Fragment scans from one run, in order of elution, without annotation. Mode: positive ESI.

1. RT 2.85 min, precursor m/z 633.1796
strong (>30%): 633.178
medium (5-30%): 303.088 325.070 331.101 483.109 631.168
weak (<5%): 85.030 86.097 153.019 284.124 332.101 377.052 419.066 487.124

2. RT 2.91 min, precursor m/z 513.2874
strong (>30%): 171.147 245.114 342.179
medium (5-30%): 84.045 120.081 199.145 217.134 227.103 343.183 358.211 427.277 455.262 472.290 473.297

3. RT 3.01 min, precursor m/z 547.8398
strong (>30%): 86.095 231.170 362.216 376.218
medium (5-30%): 199.186 211.137 343.195 353.227 362.721 376.727 398.172 433.256 489.304 490.990

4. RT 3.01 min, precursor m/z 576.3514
strong (>30%): 302.151 404.726
medium (5-30%): 86.095 120.078 183.151 231.165 303.151 328.186 390.728 391.226 405.223 406.237 447.276 467.174

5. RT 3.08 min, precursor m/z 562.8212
strong (>30%): 101.073 118.086 120.085 171.146 199.109 199.149 217.150 227.102 228.106 342.185 344.179 345.195 358.206 455.265

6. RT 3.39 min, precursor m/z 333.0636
strong (>30%): 130.067 333.064
medium (5-30%): 80.950 118.985 143.088 154.923 154.944 188.954 204.067 215.023 232.940 265.093 279.139 319.214

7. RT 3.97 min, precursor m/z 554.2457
strong (>30%): 554.246
medium (5-30%): 407.138 500.224 536.238
weak (<5%): 91.982 135.004 136.074 204.889 388.993 409.743 437.272 479.724 518.229 537.228

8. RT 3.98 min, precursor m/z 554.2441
strong (>30%): 554.247
medium (5-30%): 536.233
weak (<5%): 148.010 355.162 437.664 459.963 502.257 512.955 518.226 537.230 537.273 538.225 540.213 551.349

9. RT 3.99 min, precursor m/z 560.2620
strong (>30%): 560.263
weak (<5%): 166.055 187.130 247.130 297.140 341.098 375.134 379.699 463.862 537.259 544.476 554.246 556.259 557.251

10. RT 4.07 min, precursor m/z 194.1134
strong (>30%): 107.052 135.044
medium (5-30%): 79.053 95.048 96.995 104.046 105.073 132.003 136.924 137.050 141.035 149.043 170.914 192.102

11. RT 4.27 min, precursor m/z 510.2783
strong (>30%): 510.283
medium (5-30%): 110.072 129.112 140.063 223.144 231.115 276.890 295.154 317.226 348.788 456.239 474.266 489.194 508.243

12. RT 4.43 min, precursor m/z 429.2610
strong (>30%): 429.266
medium (5-30%): 95.050 145.048 150.938 178.054 178.886 179.046 210.879 297.166 300.926 318.897 371.270 371.904 399.040

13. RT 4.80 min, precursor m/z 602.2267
strong (>30%): 544.269
medium (5-30%): 120.085 153.031 179.143 232.124 272.951 288.208 306.019 437.723 483.110 544.166 545.278 546.273 578.240

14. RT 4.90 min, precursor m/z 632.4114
strong (>30%): 355.263
medium (5-30%): 337.250 356.267 373.273 431.277 447.241 465.253 466.257
weak (<5%): 245.154 374.274 419.260 429.230 432.281 483.266

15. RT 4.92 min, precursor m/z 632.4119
strong (>30%): 355.263 431.279
medium (5-30%): 337.248 356.267 373.275 432.277 447.245 465.251 466.252 483.265
weak (<5%): 338.259 357.266 410.261 596.386

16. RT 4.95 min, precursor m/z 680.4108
strong (>30%): 355.266 356.268
medium (5-30%): 337.271 373.277 374.276 429.267 433.284 439.173 461.022 465.250 483.259 545.221 616.384 632.415

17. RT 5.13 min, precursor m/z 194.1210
strong (>30%): 107.049 135.045
medium (5-30%): 79.056 114.956 136.058 175.919
weak (<5%): 102.954 108.051 112.009 150.027

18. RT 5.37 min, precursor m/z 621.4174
strong (>30%): 477.988 540.004 558.013
medium (5-30%): 289.942 351.960 393.977 413.975 415.971 416.955 455.985 457.981 475.997 541.006 621.419

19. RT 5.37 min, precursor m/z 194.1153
strong (>30%): 107.048 135.044
medium (5-30%): 78.114 118.921 119.086 132.058 136.048 177.106 180.908 192.172
weak (<5%): 163.063

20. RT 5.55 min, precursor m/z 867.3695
strong (>30%): 453.166
medium (5-30%): 454.169 455.169
weak (<5%): 90.977 120.087 142.949 156.086 322.001 437.191 452.894 459.174 552.312 730.416 806.180

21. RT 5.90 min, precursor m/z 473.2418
strong (>30%): 80.947 415.286 437.261 449.262
medium (5-30%): 82.942 107.091 181.061 207.120 250.181 260.167 301.061 395.226 413.238 431.250

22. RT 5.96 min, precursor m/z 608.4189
strong (>30%): 357.279
medium (5-30%): 321.255 358.282 431.245 449.257 450.262 467.270 468.268
weak (<5%): 247.170 275.198 339.266 359.286 412.273 608.424

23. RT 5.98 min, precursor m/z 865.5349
strong (>30%): 437.266 473.239 475.240
medium (5-30%): 80.948 438.271 474.244 476.233
weak (<5%): 120.076 201.124 468.290 469.261 535.240 633.174 826.546

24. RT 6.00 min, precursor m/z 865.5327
strong (>30%): 473.241
medium (5-30%): 80.947 82.946 415.273 437.266 438.275 474.245 475.242
weak (<5%): 173.130 243.987 467.269 476.242 708.119 792.101

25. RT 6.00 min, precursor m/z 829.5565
strong (>30%): 437.193 437.265
medium (5-30%): 184.074 435.244 438.268 439.267 829.569
weak (<5%): 357.295 415.294 438.198 449.251 505.231 639.831 825.523

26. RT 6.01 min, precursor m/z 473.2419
strong (>30%): 80.949 82.945 413.230 415.286 437.262 438.270
medium (5-30%): 250.140 416.283 422.244 431.249 432.239 433.298 439.265 449.258

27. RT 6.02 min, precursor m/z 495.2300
strong (>30%): 437.267 438.265
medium (5-30%): 83.063 90.976 109.094 128.955 137.140 147.119 158.964 177.122 179.003 413.247 427.180 455.290

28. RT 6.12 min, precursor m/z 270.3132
strong (>30%): 270.315
medium (5-30%): 80.945 84.962 85.102 107.008 140.068 165.055 186.227 202.986 219.086 223.140 227.018 248.861 254.246

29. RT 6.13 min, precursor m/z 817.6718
strong (>30%): 184.072
medium (5-30%): 86.097 185.078 186.077 216.921 226.949 591.588 656.376
weak (<5%): 202.957 340.882 362.125 424.975 538.843 651.388

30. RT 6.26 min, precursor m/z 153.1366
strong (>30%): 153.139
medium (5-30%): 78.034 98.085 111.095 125.107
weak (<5%): 112.094

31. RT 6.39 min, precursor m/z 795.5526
strong (>30%): 795.544
medium (5-30%): 90.981 104.107 128.955 144.063 184.005 184.072 204.083 216.922 226.954 474.848 509.201 726.492 733.268

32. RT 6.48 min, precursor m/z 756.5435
strong (>30%): 184.075 226.954 419.178
medium (5-30%): 224.885 264.263 278.119 366.151 420.191 420.876 421.180 421.233 506.231 753.514 753.616

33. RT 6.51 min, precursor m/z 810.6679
strong (>30%): 184.074
medium (5-30%): 200.951 626.586 750.581 751.596
weak (<5%): 138.056 264.932 313.235 336.929 346.797 434.438 507.150 749.530 769.029

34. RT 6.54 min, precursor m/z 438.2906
strong (>30%): 438.286
medium (5-30%): 128.952 149.135 171.983 184.887 203.909 209.086 244.992 254.897 301.138 320.001 395.331 404.343 421.186

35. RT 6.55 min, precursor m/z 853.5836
strong (>30%): 184.074 853.579
medium (5-30%): 204.086 226.954 310.934 378.910 446.902 670.610 671.603 793.608 794.595 795.616 850.675 851.638

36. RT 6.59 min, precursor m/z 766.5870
strong (>30%): 184.073 226.957 766.581
medium (5-30%): 158.967 185.074 203.009 252.879 294.935 357.286 430.916 435.018 478.090 571.846 764.670

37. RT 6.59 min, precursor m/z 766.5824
strong (>30%): 184.073 226.950 357.274 766.582
medium (5-30%): 140.069 146.985 185.078 190.897 200.952 227.953 358.871 359.276 362.852 643.495

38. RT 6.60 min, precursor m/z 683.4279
strong (>30%): 683.433
medium (5-30%): 129.143 282.297 294.875 295.078 310.927 333.252 345.235 352.931 356.224 500.149 517.954 545.240 680.617

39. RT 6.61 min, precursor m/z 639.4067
strong (>30%): 639.408
medium (5-30%): 145.064 158.058 184.068 280.852 282.277 302.898 335.211 401.222 457.317 531.102 569.314 576.518 607.368

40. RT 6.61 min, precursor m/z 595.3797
strong (>30%): 595.386
medium (5-30%): 90.977 134.023 245.226 252.874 326.908 338.351 346.782 381.223 461.325 509.294 549.375 551.229 573.476

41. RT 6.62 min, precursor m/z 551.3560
strong (>30%): 551.361
medium (5-30%): 82.066 109.099 127.145 140.974 141.052 142.064 155.063 264.269 270.276 278.283 282.280 438.260 441.279

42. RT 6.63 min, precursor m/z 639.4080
strong (>30%): 639.409
medium (5-30%): 199.060 200.957 212.913 230.964 301.298 336.190 339.214 424.779 509.259 513.265 590.059 622.171 635.491

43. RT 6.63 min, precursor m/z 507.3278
strong (>30%): 507.330
medium (5-30%): 95.050 123.026 173.022 184.892 247.091 256.272 371.210 378.246 421.223 438.125 442.298 447.302 450.365

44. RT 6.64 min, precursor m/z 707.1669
strong (>30%): 184.074 707.170
medium (5-30%): 84.083 86.100 94.027 158.969 184.889 185.077 200.972 284.984 378.912 431.222 437.192 437.881

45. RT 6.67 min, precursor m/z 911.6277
strong (>30%): 911.620
medium (5-30%): 90.975 200.954 204.089 226.953 336.930 369.196 431.921 583.886 706.979 780.579 781.575 826.048 841.656

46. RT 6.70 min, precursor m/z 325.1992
strong (>30%): 325.201
medium (5-30%): 90.978 186.889 195.066 233.163 284.268 323.250

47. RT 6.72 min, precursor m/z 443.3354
strong (>30%): 443.332
medium (5-30%): 83.061 112.051 128.955 184.889 193.087 215.140 264.266 311.123 315.167 353.206 425.310

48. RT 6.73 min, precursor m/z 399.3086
strong (>30%): 399.309
medium (5-30%): 133.026 172.138 184.892 231.072 244.018 287.132
weak (<5%): 86.059 113.097 186.893 191.182 254.007 264.275 308.933

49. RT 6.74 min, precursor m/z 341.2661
strong (>30%): 341.270
medium (5-30%): 80.944 82.066 95.085 97.103 109.104 111.080 129.107 150.139 202.892 223.204 264.240 265.253 288.062

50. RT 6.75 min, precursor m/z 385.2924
strong (>30%): 385.291
medium (5-30%): 82.946 104.105 131.047 140.144 167.998 184.895 214.058 257.195 264.267 273.144 315.191
weak (<5%): 325.105

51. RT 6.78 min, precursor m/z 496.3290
strong (>30%): 90.977 158.964 226.951 496.331
medium (5-30%): 83.066 161.133 184.891 187.041 195.137 219.080 311.291 455.245 493.148 493.561

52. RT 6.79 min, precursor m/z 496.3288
strong (>30%): 83.062 90.977 158.965 226.949 496.329
medium (5-30%): 150.138 212.235 222.121 242.844 265.288 302.051 453.200 455.344 479.399

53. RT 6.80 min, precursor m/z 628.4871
strong (>30%): 560.501 561.502
medium (5-30%): 110.058 129.955 156.957 200.951 209.078 226.956 283.286 421.226 424.911 560.457 625.636 626.736

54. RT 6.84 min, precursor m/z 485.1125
strong (>30%): 119.086 162.990 200.201 201.055 256.268 278.888 301.058 347.192 347.258 396.234 426.375 437.269 437.329 485.115

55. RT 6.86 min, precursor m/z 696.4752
strong (>30%): 560.501
medium (5-30%): 226.952 561.503 562.509 694.629
weak (<5%): 108.989 158.965 200.950 354.815 400.215 487.143 560.655 675.444 693.506

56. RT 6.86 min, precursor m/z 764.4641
strong (>30%): 90.977 158.965 184.074 226.952
medium (5-30%): 86.096 125.003 200.959 206.205 216.921 385.248 560.501 634.886 761.665 764.453

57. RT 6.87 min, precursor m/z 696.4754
strong (>30%): 560.504 561.505
medium (5-30%): 158.966 200.957 226.951 562.502 693.464 694.630
weak (<5%): 90.973 560.135 560.634 602.879 637.994 693.612

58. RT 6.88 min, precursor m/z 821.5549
strong (>30%): 184.074
medium (5-30%): 125.000 185.076 216.923 226.951 821.551
weak (<5%): 86.095 104.106 561.495 618.616 638.602 642.581 752.454 766.564

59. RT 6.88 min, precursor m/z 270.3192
strong (>30%): 270.316
medium (5-30%): 102.133 155.082 186.222 188.234 254.248
weak (<5%): 83.083 85.102 121.064 148.085 150.061 176.077 177.025 210.226

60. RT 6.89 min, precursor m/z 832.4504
strong (>30%): 184.075 226.951
medium (5-30%): 90.976 158.964 184.888 185.082 560.500 561.501
weak (<5%): 430.909 514.222 632.439 654.620 776.576 778.597

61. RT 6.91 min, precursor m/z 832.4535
strong (>30%): 184.073 226.953
medium (5-30%): 90.976 158.964 185.077 560.502 561.504
weak (<5%): 200.951 216.921 227.963 252.879 352.890 562.500 813.324

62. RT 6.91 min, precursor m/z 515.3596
strong (>30%): 264.266 515.356
medium (5-30%): 252.267 256.261 257.268 262.249 275.282 282.282 283.267 284.274 344.225 512.517 512.818 513.320

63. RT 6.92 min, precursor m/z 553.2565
strong (>30%): 553.257
medium (5-30%): 80.950 264.267 420.189 550.631 551.628
weak (<5%): 90.978 173.057 226.951 229.072 419.184 454.201 500.535 550.419

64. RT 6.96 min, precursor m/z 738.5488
strong (>30%): 738.547
medium (5-30%): 184.073 558.481 682.474
weak (<5%): 86.100 200.954 484.333 559.351 559.486 618.592 683.475 692.513 735.523 736.519

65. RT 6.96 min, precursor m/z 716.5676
strong (>30%): 184.073 264.268
medium (5-30%): 252.271 265.270 282.278 518.493 536.507
weak (<5%): 185.078 253.273 272.261 310.924 506.492 519.493 520.507

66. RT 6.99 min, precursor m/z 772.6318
strong (>30%): 184.073 226.952 264.268 265.272 574.559
medium (5-30%): 90.976 247.243 252.269 362.931 430.914 562.557 576.573 592.565 593.570

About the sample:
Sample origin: Propionibacterium acidifaciens
Mass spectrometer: maXis
Extract: methanol
Time: 72 h anaerobic incubation
Method: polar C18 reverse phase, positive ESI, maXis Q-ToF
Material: bacterial culture
Medium: fecal culture medium with bile salts
Strain: Propionibacterium acidifaciens F0233
Study: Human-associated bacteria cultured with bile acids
